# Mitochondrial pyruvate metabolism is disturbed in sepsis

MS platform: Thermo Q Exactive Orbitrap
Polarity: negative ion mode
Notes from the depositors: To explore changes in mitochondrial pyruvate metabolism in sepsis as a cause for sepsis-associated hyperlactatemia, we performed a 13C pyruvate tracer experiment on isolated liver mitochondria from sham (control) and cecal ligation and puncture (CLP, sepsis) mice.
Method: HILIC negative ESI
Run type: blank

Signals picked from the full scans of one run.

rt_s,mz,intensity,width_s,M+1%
1615,265.180,1.4e6,15,-
1615,263.164,3.6e5,14,-
1616,290.196,1.8e6,17,-
1616,293.186,1.4e6,13,-
1616,324.216,1.2e6,52,-
1616,355.295,4.8e5,42,-
1616,241.163,3.3e5,13,-
1616,241.155,3.3e5,16,-
1616,345.238,3.2e5,9,-
1616,275.185,1.4e6,22,-
1616,117.925,3.7e5,55,-
1616,205.071,3.3e5,7,-
1617,87.044,1.2e6,3,-
1617,125.097,1.5e6,25,-
1617,357.274,1.2e6,26,-
1617,716.532,8.7e5,10,47
1617,219.050,3.9e5,23,-
1617,397.233,3.2e5,26,-
1619,650.475,1.0e6,12,45
1619,367.241,4.9e5,10,-
1619,594.413,4.0e5,13,-
1619,289.184,3.6e5,17,-
1619,385.233,3.1e5,12,-
1620,467.185,1.6e6,13,-
1620,652.491,6.0e5,9,-
1620,666.470,5.4e5,14,-
1620,758.512,4.5e5,9,-
1620,128.108,2.0e6,13,-
1620,369.238,1.7e6,28,23
1620,368.257,1.7e6,12,-
1620,403.236,4.7e5,13,-
1620,141.019,4.3e5,10,-
1620,171.139,3.5e5,14,-
1620,636.459,3.1e5,3,-
1621,735.527,3.0e6,10,45
1621,677.485,1.2e6,11,46
1621,531.266,5.0e5,11,-
1621,463.247,4.8e5,11,-
1621,209.118,3.0e5,9,-
1621,449.262,4.2e6,11,23
1621,309.217,4.0e6,16,19
1621,769.397,4.0e5,14,-
1621,648.459,4.0e5,15,-
1622,430.255,7.2e5,11,-
1622,280.178,5.5e5,14,-
1622,435.247,4.4e5,10,-
1623,220.134,7.9e5,22,-
1623,453.369,4.5e5,17,-
1623,367.277,3.4e5,5,-
1623,246.190,3.1e5,10,-
1623,757.508,9.2e5,10,-
1623,663.469,4.8e5,12,-
1624,367.269,6.8e5,15,-
1624,345.193,5.2e5,15,-
1624,305.207,4.6e5,21,-
1624,278.175,3.6e6,14,-
1624,169.087,9.6e5,17,-
1624,401.337,4.0e5,14,-
1624,226.108,3.1e5,6,-
1625,707.568,9.2e5,9,39
1625,415.316,6.8e5,28,-
1625,427.353,4.1e5,13,-
1626,339.300,8.4e6,19,21
1626,395.290,2.5e6,37,-
1626,245.186,2.4e6,18,-
1626,350.251,1.2e6,19,-
1626,699.534,4.5e5,12,-
1626,717.516,4.3e5,11,-
1626,385.225,3.7e5,11,-
1627,405.275,5.0e5,29,-
1627,469.364,3.7e5,18,-
1627,161.046,1.0e7,13,-
1627,375.277,1.9e6,19,-
1627,285.217,6.8e5,35,-
1627,344.261,4.5e5,18,-
1627,481.328,3.4e5,13,-
1628,212.202,6.5e5,11,-
1628,401.328,5.1e5,19,-
1628,238.140,4.2e5,11,-
1628,239.077,3.7e5,62,-
1628,102.056,3.2e5,11,-
1628,302.232,3.1e5,3,-
1628,253.092,3.1e5,13,-
1628,349.248,5.7e6,21,-
1628,295.201,3.6e6,23,-
1628,339.263,9.9e5,16,-
1628,315.227,7.6e5,19,-
1628,481.347,5.3e5,17,-
1628,326.314,3.9e5,3,-
1628,371.290,3.8e5,17,-
1628,662.474,3.7e5,6,-
1628,331.214,3.1e5,6,-
1628,386.309,3.1e5,5,-
1628,284.149,3.0e5,7,-
1628,86.061,3.0e5,4,-
1629,327.191,8.7e5,15,-
1629,279.178,6.3e5,17,-
1629,194.118,3.3e5,7,-
1629,387.212,3.1e5,9,-
1629,134.025,3.1e5,4,-
1630,237.136,2.9e6,15,-
1630,252.196,1.5e6,21,-
1630,366.300,7.2e5,15,-
1630,296.205,6.7e5,21,-
1630,376.280,4.5e5,19,-
1630,400.288,4.3e5,16,-
1630,267.179,3.1e5,10,-
1631,293.222,9.3e5,22,-
1631,396.238,4.0e5,57,-
1631,396.294,6.3e5,34,-
1631,377.274,5.5e5,21,-
1632,334.237,4.9e6,13,-
1632,408.308,2.9e6,14,23
1632,480.344,1.6e6,18,-
1632,666.615,1.1e6,11,44
1632,422.293,1.0e6,13,-
1632,436.309,7.2e5,15,-
1632,396.274,3.4e5,8,-
1632,653.620,8.6e5,11,41
1632,607.506,5.4e5,11,-
1632,415.372,3.9e5,13,-
1632,281.186,3.8e5,14,-
1632,485.432,3.8e5,11,-
1633,355.222,8.9e5,40,-
1633,169.123,8.4e5,38,-
1633,341.170,3.7e5,17,-
1633,490.312,3.5e5,7,-
1633,258.170,3.4e5,13,-
1633,658.581,3.2e5,13,-
1633,183.027,3.3e5,8,-
1634,251.152,3.9e6,15,-
1634,328.312,1.8e6,14,-
1634,335.240,1.1e6,13,-
1634,326.295,5.8e5,14,-
1634,386.326,3.6e5,12,-
1634,209.067,3.1e5,13,-
1635,299.233,1.9e6,22,-
1635,621.521,7.5e5,11,-
1635,326.315,5.6e5,12,-
1635,194.082,5.1e5,25,-
1635,395.327,4.8e5,24,-
1635,332.180,3.9e5,11,-
1635,116.929,7.7e6,163,-
1635,435.286,2.3e6,16,-
1635,227.212,8.4e5,12,-
1635,354.347,4.7e5,18,-
1635,566.454,3.7e5,16,-
1635,130.087,3.4e5,13,-
1636,329.243,2.9e6,13,20
1636,330.183,1.0e6,17,-
1636,290.175,5.2e5,18,-
1636,248.165,4.6e5,57,-
1636,414.369,1.3e6,18,-
1636,447.133,4.5e5,9,-
1637,312.178,3.9e6,13,16
1637,386.253,7.3e5,45,-
1637,436.289,5.9e5,16,-
1637,252.155,5.7e5,15,-
1637,323.185,4.5e5,14,-
1637,219.051,3.8e5,11,-
1637,579.472,3.6e5,6,-
1637,123.009,3.3e5,11,-
1637,207.150,3.1e5,17,-
1637,126.129,2.6e6,13,-
1637,557.490,9.3e5,7,-
1637,570.486,8.8e5,11,51
1637,525.391,8.7e5,9,-
1637,234.149,7.6e5,18,-
1637,326.163,6.1e5,13,-
1637,278.211,5.2e5,18,-
1637,340.178,4.7e5,13,-
1637,267.207,4.5e5,17,-
1637,378.227,4.3e5,20,-
1637,340.247,3.2e5,9,-
1637,253.163,3.0e5,11,-
1638,325.158,6.0e5,10,-
1638,597.522,5.0e5,15,-
1638,461.359,4.2e5,9,-
1638,347.232,3.3e5,22,-
1639,394.270,1.3e6,20,23
1639,394.181,5.7e5,11,-
1639,270.134,3.5e5,51,-
1639,481.328,3.4e5,6,-
1639,283.202,4.8e5,17,-
1639,499.375,3.6e5,7,-
1640,330.227,4.2e6,24,18
1640,252.160,1.9e6,29,-
1640,513.391,1.3e6,13,-
1640,609.521,9.1e5,11,-
1640,501.390,6.6e5,12,-
1640,398.309,5.5e5,25,-
1640,313.201,4.8e5,17,-
1640,389.300,3.7e5,9,-
1640,256.118,3.7e5,226,-
1640,270.207,7.2e6,25,16
1640,337.284,1.6e6,22,-
1640,251.176,9.4e5,16,-
1640,316.211,9.2e5,26,-
1640,387.248,8.2e5,19,-
1640,540.438,3.8e5,7,-
1640,225.169,3.6e5,12,-
1640,133.014,3.1e5,9,-
1641,300.236,3.7e5,11,-
1641,130.087,3.2e5,29,-
1641,329.214,4.1e5,24,-
1641,514.394,4.1e5,10,-
1642,224.202,8.1e5,11,-
1642,306.183,5.3e5,28,-
1643,267.179,3.6e5,6,-
1643,397.306,1.8e6,28,-
1643,320.180,6.0e5,26,-
1643,181.123,4.8e5,143,-
1643,310.212,4.0e5,10,-
1643,364.259,3.7e5,14,-
1644,338.288,4.1e5,18,-
1644,494.396,3.8e5,11,-
1644,370.241,3.6e5,12,-
1644,338.196,3.3e5,9,-
1645,401.337,3.8e5,22,-
1645,292.154,3.6e5,14,-
1645,265.191,3.5e5,11,-
1645,373.261,5.2e5,22,-
1645,265.199,4.0e5,17,-
1646,237.116,7.1e5,13,-
1646,271.191,3.8e5,11,-
1646,128.072,3.6e5,120,-
1646,139.040,3.3e5,8,-
1647,277.180,2.5e6,12,19
1647,194.155,7.4e5,21,-
1647,511.375,7.2e5,18,-
1647,509.360,6.9e5,29,-
1647,167.071,6.8e5,18,-
1647,325.248,6.3e5,49,-
1647,283.190,5.8e5,11,-
1647,389.256,5.1e5,36,-
1647,507.344,4.5e5,15,-
1647,274.165,3.1e5,59,-
1647,419.290,1.2e6,27,-
1647,362.279,1.1e6,14,-
1647,352.156,5.0e5,56,-
1647,102.028,3.4e5,30,-
1648,361.248,4.1e5,14,-
1648,377.243,3.5e5,25,-
1648,253.180,3.1e5,14,-
1648,171.122,3.1e5,12,-
1648,332.269,9.7e5,17,-
1648,294.217,4.9e5,29,-
1648,233.154,4.3e5,11,-
1649,433.270,4.2e5,32,-
1649,437.265,3.5e5,32,-
1649,444.307,3.4e5,16,-
1649,152.072,3.1e5,9,-
1649,156.103,1.0e7,87,-
1649,329.207,1.2e6,17,-
1650,313.248,1.1e6,17,-
1650,331.237,6.3e5,16,-
1650,394.331,3.3e5,9,-
1650,172.142,3.2e5,15,-
1650,420.293,3.0e5,10,-
1651,429.324,1.0e6,43,-
1651,316.167,9.5e5,32,-
1651,417.274,3.8e5,43,-
1651,332.162,3.3e5,14,-
1651,354.282,3.3e5,15,-
1651,318.164,3.2e5,9,-
1651,197.118,6.4e5,31,-
1651,401.264,3.7e5,14,-
1652,451.280,7.1e5,24,-
1652,186.150,3.8e5,7,-
1652,212.092,3.7e5,275,-
1653,260.149,3.7e5,170,-
1653,379.222,3.0e5,5,-
1654,254.212,1.8e6,15,-
1654,455.312,5.5e5,25,-
1654,335.232,3.3e5,53,-
1654,439.317,3.2e5,10,-
1654,194.118,3.2e5,38,-
1654,430.328,3.1e5,11,-
1654,393.347,7.1e6,48,28
1655,453.369,7.4e6,29,30
1655,250.144,4.4e6,16,14
1655,310.257,9.4e5,16,-
1655,287.222,8.8e5,16,-
1655,206.155,6.9e5,15,-
1655,373.269,5.3e5,36,-
1655,372.249,4.9e5,15,-
1655,334.201,4.7e5,96,-
1655,362.243,4.7e5,16,-
1655,349.219,4.2e5,10,-
1655,253.092,3.3e5,25,-
1655,298.220,3.3e5,9,-
1655,431.321,3.0e5,10,-
1655,381.274,7.0e6,11,26
1655,297.189,5.9e5,28,-
1655,346.233,5.7e5,13,-
1655,266.139,3.0e5,15,-
1656,347.226,9.8e5,13,-
1656,321.253,7.8e5,18,-
1656,536.407,5.3e5,13,-
1656,243.196,4.3e5,10,-
1656,295.209,3.6e5,13,-
1656,226.108,3.4e5,6,-
1656,309.253,5.1e6,15,-
1656,193.123,2.4e6,17,12
1656,348.216,1.8e6,14,-
1656,410.254,5.8e5,87,-
1656,293.175,3.1e5,7,-
1656,495.307,3.0e5,12,-
1657,345.229,3.1e6,14,-
1657,397.270,9.2e5,69,-
1659,242.212,3.7e5,10,-
1659,294.206,1.9e6,17,-
1659,277.191,3.7e5,21,-
1659,332.185,3.6e5,19,-
1659,347.232,3.4e5,15,-
1660,316.248,1.3e6,16,-
1660,421.270,6.0e5,55,-
1660,380.243,5.0e5,78,-
1660,312.180,4.2e5,68,-
1660,401.256,4.0e5,10,-
1660,265.180,3.9e5,19,-
1660,169.051,3.4e5,48,-
1660,593.473,3.3e5,6,-
1661,364.208,1.3e6,13,-
1661,408.308,1.3e6,17,-
1661,357.310,7.4e5,16,-
1661,256.191,4.9e5,37,-
1661,636.568,4.1e5,11,-
1662,394.259,2.0e6,17,23
1662,328.312,9.4e5,16,-
1662,353.198,3.8e5,9,-
1662,149.045,3.5e5,11,-
1662,253.180,3.4e5,7,-
1662,592.470,7.7e5,10,-
1662,565.423,6.3e5,11,-
1662,609.521,3.7e5,13,-
1663,437.338,1.6e6,26,24
1663,436.309,4.0e5,14,-
1663,482.396,4.6e5,17,-
1663,200.093,3.4e5,45,-
1664,284.214,6.2e5,15,-
1664,175.061,4.7e5,250,-
1664,187.061,4.0e5,88,-
1664,312.217,8.8e6,19,20
1664,252.196,2.8e6,18,-
1664,422.293,5.7e5,16,-
1664,307.201,4.4e5,14,-
1664,310.212,3.3e5,11,-
1664,282.214,3.1e5,9,-
1665,272.222,1.4e6,30,-
1665,223.133,4.0e5,10,-
1665,614.482,3.6e5,11,-
1665,369.246,3.2e5,13,-
1666,256.166,3.0e5,18,-
1666,338.232,4.5e6,16,-
1666,192.139,2.2e6,20,13
1666,579.511,3.5e5,9,-
1666,345.274,3.4e5,28,-
1667,253.199,5.0e5,17,-
1667,302.196,3.1e5,34,-
1667,172.134,1.6e6,14,-
1667,277.143,8.1e5,16,-
1667,207.051,3.6e5,26,-
1668,205.071,3.3e5,55,-
1668,332.221,3.2e5,11,-
1668,337.248,1.6e6,22,24
1669,295.238,8.5e5,26,-
1669,345.237,4.0e5,18,-
1670,256.227,9.8e5,25,-
1670,352.266,3.9e5,25,-
1670,294.217,7.1e5,18,-
1670,366.263,4.5e5,15,-
1670,324.253,3.1e5,35,-
1671,409.342,7.3e6,13,24
1671,451.353,3.5e5,20,-
1671,386.326,3.3e5,8,-
1672,532.376,5.1e5,15,-
1672,408.238,3.9e5,25,-
1672,288.217,6.5e5,19,-
1673,169.051,3.3e5,118,-
1674,248.201,3.7e5,24,-
1674,274.144,4.1e5,16,-
1675,103.040,7.8e6,139,-
1675,445.199,1.2e6,12,23
1675,302.232,8.1e5,17,-
1675,336.216,7.4e5,121,-
1675,498.354,6.9e5,14,-
1675,395.363,6.1e5,19,-
1676,427.317,8.5e5,33,-
1676,400.319,3.2e5,13,-
1677,437.301,1.1e6,56,-
1677,255.159,6.6e5,13,-
1677,396.293,5.0e5,45,-
1677,455.384,4.8e5,20,-
1677,172.142,4.5e5,18,-
1677,295.246,3.6e5,8,-
1677,104.043,3.4e5,14,-
1678,125.097,9.1e5,41,-
1678,413.337,3.8e5,25,-
1679,375.277,6.8e6,18,19
